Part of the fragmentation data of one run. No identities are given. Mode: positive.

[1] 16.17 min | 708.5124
```text
383.1478: 6
439.2111: 24
495.1881: 3
495.2739: 100
551.3376: 39
607.4001: 8
```

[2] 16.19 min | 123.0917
```text
53.0384: 1
55.0541: 4
65.0383: 2
67.0414: 5
67.0540: 3
79.0540: 4
80.0491: 2
80.0573: 5
81.0696: 3
82.0649: 31
106.0650: 1
107.0683: 1
108.0681: 2
108.0761: 2
123.0914: 100
```

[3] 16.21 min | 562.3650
```text
89.0598: 6
133.0862: 3
171.0214: 4
195.1232: 4
255.0783: 7
293.0578: 9
349.1196: 43
405.1826: 100
461.2444: 11
```

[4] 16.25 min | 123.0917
```text
53.0384: 1
55.0541: 5
65.0384: 2
67.0414: 4
67.0540: 2
79.0541: 3
80.0492: 2
80.0574: 5
81.0697: 3
82.0649: 32
108.0680: 2
108.0764: 2
123.0915: 100
```

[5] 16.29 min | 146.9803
```text
64.9271: 100
79.0540: 4
105.9537: 9
123.9643: 12
```

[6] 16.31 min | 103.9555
```text
58.0653: 33
60.0810: 100
62.9292: 70
```

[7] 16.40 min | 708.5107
```text
383.1468: 5
384.1484: 4
439.2113: 16
440.2141: 22
495.2737: 50
496.2775: 100
551.3376: 13
552.3413: 46
608.4038: 10
```

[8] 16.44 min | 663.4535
```text
383.1400: 13
439.2026: 50
495.2647: 100
551.3268: 15
663.4615: 5
```

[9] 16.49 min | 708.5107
```text
89.0614: 3
383.1503: 5
439.2140: 25
495.1522: 3
495.1895: 5
495.2775: 100
551.3412: 38
607.4052: 7
```

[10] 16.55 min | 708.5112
```text
89.0608: 5
133.0879: 4
383.1479: 5
439.2108: 26
495.1884: 3
495.2739: 100
551.3377: 39
607.4003: 7
```

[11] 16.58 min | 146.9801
```text
64.9271: 100
79.0541: 4
105.9537: 8
123.9643: 11
```

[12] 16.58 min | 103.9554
```text
58.0653: 22
60.0809: 100
62.9293: 47
```

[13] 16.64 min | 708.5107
```text
89.0608: 3
383.1472: 5
439.2108: 24
495.1888: 3
495.2738: 100
551.3376: 38
607.4016: 7
```

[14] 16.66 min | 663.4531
```text
327.0778: 4
383.1403: 13
439.2027: 48
495.2651: 100
551.3279: 11
663.4630: 3
```

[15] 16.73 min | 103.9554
```text
58.0650: 19
59.0729: 5
60.0806: 100
62.9288: 44
```

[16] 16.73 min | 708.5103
```text
383.1470: 5
439.2107: 26
495.1882: 3
495.2735: 100
551.3373: 39
607.4010: 7
```

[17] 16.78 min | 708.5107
```text
89.0607: 3
383.1484: 4
384.1497: 4
439.2106: 18
440.2141: 24
495.2735: 49
496.1868: 3
496.2774: 100
551.3370: 13
552.3410: 47
608.4031: 7
```

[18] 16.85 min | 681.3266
```text
439.2019: 6
440.2066: 10
491.2108: 3
492.2101: 5
495.2639: 23
496.2682: 51
503.2433: 37
504.2458: 15
549.2845: 38
550.2892: 5
551.3246: 5
552.3307: 23
575.2654: 12
593.2749: 100
593.3835: 4
607.2881: 6
608.3959: 5
622.3131: 5
635.2859: 6
```

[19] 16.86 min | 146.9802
```text
64.9270: 100
79.0540: 3
105.9536: 13
123.9642: 7
```

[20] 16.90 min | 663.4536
```text
327.0775: 3
383.1405: 15
439.2032: 51
495.2654: 100
551.3276: 14
663.4626: 3
```

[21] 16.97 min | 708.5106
```text
383.1478: 4
439.2109: 27
495.1885: 3
495.2737: 100
551.3376: 41
607.4007: 7
```

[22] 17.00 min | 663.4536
```text
327.0784: 4
383.1404: 14
439.2027: 50
495.2651: 100
551.3276: 13
```

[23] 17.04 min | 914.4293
```text
119.0853: 100
223.0522: 9
226.9872: 18
263.0837: 12
277.1596: 5
315.1157: 3
341.1304: 18
359.1400: 3
380.2156: 4
381.1618: 5
395.2379: 11
459.2083: 3
479.1354: 3
515.1383: 5
539.1761: 13
555.1708: 8
557.1832: 4
633.2185: 6
673.2488: 8
869.3727: 11
```

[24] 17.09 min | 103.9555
```text
58.0650: 20
59.0727: 5
60.0806: 100
62.9289: 27
```

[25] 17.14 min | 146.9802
```text
64.9270: 100
79.0540: 4
105.9536: 13
123.9642: 7
```

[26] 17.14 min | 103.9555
```text
58.0650: 22
59.0728: 4
60.0806: 100
62.9288: 27
```

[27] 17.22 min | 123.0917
```text
53.0385: 1
55.0541: 4
65.0384: 2
67.0414: 5
67.0540: 2
79.0540: 4
80.0492: 2
80.0574: 7
81.0697: 2
82.0649: 29
107.0685: 1
108.0681: 2
108.0762: 2
123.0914: 100
```

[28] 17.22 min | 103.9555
```text
58.0653: 23
60.0810: 100
62.9292: 26
```

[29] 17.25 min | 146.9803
```text
64.9270: 100
79.0540: 4
105.9536: 13
123.9642: 6
```

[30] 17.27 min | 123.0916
```text
53.0384: 1
54.0419: 1
55.0541: 5
65.0383: 2
67.0414: 5
67.0539: 2
79.0540: 5
80.0492: 2
80.0573: 7
81.0697: 2
82.0649: 29
108.0680: 2
108.0762: 3
123.0914: 100
```

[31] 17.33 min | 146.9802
```text
64.9271: 100
79.0541: 4
105.9537: 12
123.9643: 7
```

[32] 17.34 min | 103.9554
```text
58.0649: 21
60.0805: 100
62.9288: 26
93.0377: 4
```

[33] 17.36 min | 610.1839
```text
91.0571: 5
149.0447: 7
221.0847: 8
239.0946: 9
268.9782: 6
281.0508: 4
281.2952: 26
282.2790: 100
285.0096: 19
299.0618: 10
299.3054: 27
309.3260: 25
310.3100: 95
327.3363: 24
355.0687: 17
```

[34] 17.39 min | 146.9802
```text
64.9274: 100
79.0544: 4
105.9543: 13
123.9650: 7
```

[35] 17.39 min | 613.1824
```text
91.0572: 100
149.0449: 31
167.0556: 43
168.0557: 23
239.0955: 75
240.0965: 56
241.0935: 48
270.9767: 27
285.0106: 51
286.0111: 64
287.0084: 68
288.0088: 35
299.0627: 50
300.0636: 50
301.0606: 58
302.0600: 37
355.0704: 33
356.0716: 64
357.0686: 67
358.0692: 82
420.9963: 25
421.9952: 28
```

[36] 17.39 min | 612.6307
```text
91.0572: 49
149.0450: 45
221.0850: 42
223.0828: 23
239.0957: 28
282.2804: 51
283.0500: 20
283.2837: 100
284.2866: 50
285.0105: 59
286.0111: 26
287.0084: 49
299.0621: 28
300.3098: 24
301.0612: 27
310.3130: 41
311.3150: 97
312.3179: 61
328.3407: 27
355.0706: 44
356.0713: 31
357.0687: 78
```

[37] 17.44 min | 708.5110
```text
383.1476: 5
439.2109: 24
495.1880: 3
495.2737: 100
551.3376: 40
607.4007: 7
```

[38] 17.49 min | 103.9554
```text
58.0653: 21
59.0730: 6
60.0809: 100
62.9293: 20
```

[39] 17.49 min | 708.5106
```text
383.1478: 4
439.2108: 24
495.1878: 3
495.2734: 100
551.3372: 37
607.4006: 7
```

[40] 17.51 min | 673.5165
```text
89.0594: 6
187.0365: 51
188.0444: 5
453.3327: 17
454.3409: 100
```

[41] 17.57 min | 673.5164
```text
89.0596: 5
187.0367: 77
188.0444: 4
453.3342: 26
454.3419: 100
```

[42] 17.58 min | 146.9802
```text
64.9270: 100
79.0540: 4
105.9536: 13
123.9641: 6
```

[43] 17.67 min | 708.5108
```text
383.1479: 4
439.2110: 24
495.1880: 3
495.2738: 100
551.3376: 38
607.4001: 7
```

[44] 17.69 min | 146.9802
```text
64.9270: 100
79.0540: 4
105.9536: 8
123.9642: 11
```

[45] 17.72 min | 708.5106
```text
383.1469: 4
439.2107: 26
495.1888: 3
495.2738: 100
551.3376: 39
607.4009: 8
```

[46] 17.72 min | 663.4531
```text
327.0771: 4
383.1402: 13
439.2029: 46
495.2654: 100
551.3285: 13
```

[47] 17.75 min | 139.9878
```text
55.0544: 26
57.0701: 4
59.9304: 100
83.0859: 4
100.9572: 17
118.9681: 15
```

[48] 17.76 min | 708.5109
```text
383.1477: 5
439.2108: 24
495.1882: 3
495.2736: 100
551.3373: 39
607.4010: 7
```

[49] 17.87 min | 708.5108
```text
383.1473: 4
439.2109: 25
495.1883: 3
495.2736: 100
551.3375: 38
607.4009: 8
```

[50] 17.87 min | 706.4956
```text
383.1476: 5
439.2111: 27
495.1884: 3
495.2740: 100
551.3378: 35
607.4009: 6
```

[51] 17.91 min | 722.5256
```text
87.0287: 4
89.0607: 12
95.0868: 4
133.0872: 6
148.9998: 12
439.2105: 29
495.2744: 100
547.3011: 6
551.3389: 43
607.3999: 6
```

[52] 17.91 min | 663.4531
```text
327.0771: 4
383.1402: 13
439.2027: 52
495.2651: 100
551.3273: 15
```

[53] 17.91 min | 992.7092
```text
383.1400: 5
439.2023: 25
495.2650: 100
551.3273: 36
607.3907: 6
```

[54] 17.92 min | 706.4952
```text
383.1473: 5
439.2108: 26
495.1887: 3
495.2737: 100
551.3375: 36
607.4003: 6
```

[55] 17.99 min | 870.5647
```text
459.2192: 52
460.2263: 28
461.2352: 6
491.2436: 5
492.2529: 23
503.2452: 7
505.2243: 11
516.2517: 6
519.2398: 69
520.2476: 18
531.2393: 77
532.2479: 11
533.2556: 69
548.2775: 7
559.2326: 4
560.2427: 15
577.2451: 8
591.2615: 37
592.2689: 100
592.3753: 4
593.2755: 4
870.5704: 5
```

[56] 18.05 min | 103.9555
```text
58.0649: 26
60.0806: 100
62.9288: 24
87.9434: 4
```

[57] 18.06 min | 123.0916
```text
53.0388: 2
55.0544: 5
65.0388: 2
67.0419: 5
67.0546: 2
79.0545: 5
80.0497: 2
80.0579: 9
81.0702: 3
82.0654: 33
95.0497: 1
107.0690: 2
108.0688: 2
108.0770: 3
123.0922: 100
```

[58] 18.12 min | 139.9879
```text
55.0541: 27
57.0699: 4
57.9348: 3
58.0651: 3
59.9301: 100
100.9567: 18
118.9674: 12
```

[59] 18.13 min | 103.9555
```text
58.0650: 18
60.0806: 100
62.9289: 72
```

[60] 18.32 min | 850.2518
```text
91.0572: 21
149.0449: 25
167.0558: 11
221.0854: 7
223.0643: 30
225.0435: 20
227.0223: 8
239.0954: 6
268.9790: 29
281.0521: 32
285.0106: 93
299.0627: 60
303.0210: 8
324.9871: 8
341.0188: 31
342.9984: 5
344.9783: 8
355.0705: 100
359.0291: 70
```

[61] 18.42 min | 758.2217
```text
91.0572: 11
149.0449: 63
167.0554: 27
184.0733: 16
221.0851: 31
225.0438: 22
227.0224: 9
229.0245: 4
236.2602: 5
239.0954: 28
281.0519: 60
285.0099: 23
299.0624: 100
317.1239: 5
324.9891: 7
341.0180: 28
344.9765: 35
355.0695: 19
359.0287: 68
415.0380: 19
418.9942: 8
460.9441: 5
```

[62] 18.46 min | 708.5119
```text
383.1477: 5
439.2110: 26
495.1891: 3
495.2739: 100
551.3377: 40
607.4017: 7
```

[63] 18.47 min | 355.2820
```text
80.9478: 3
90.9764: 7
186.8783: 9
196.8628: 9
200.8943: 8
202.8737: 5
204.8890: 22
214.8736: 100
218.8686: 25
218.9051: 7
228.8896: 4
230.8691: 8
242.8686: 21
246.8997: 8
258.8631: 12
262.8949: 3
272.8803: 7
290.8901: 41
308.9001: 84
326.9109: 7
331.9153: 3
355.2841: 4
```

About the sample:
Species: Piper
Instrument: Orbitrap ID-X
Preparation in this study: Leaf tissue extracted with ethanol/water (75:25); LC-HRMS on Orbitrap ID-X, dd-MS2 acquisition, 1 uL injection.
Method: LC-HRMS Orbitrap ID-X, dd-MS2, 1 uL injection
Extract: ethanol/water 75:25
Material: leaf
Dataset: Piper Plants LC-HRMS Screening
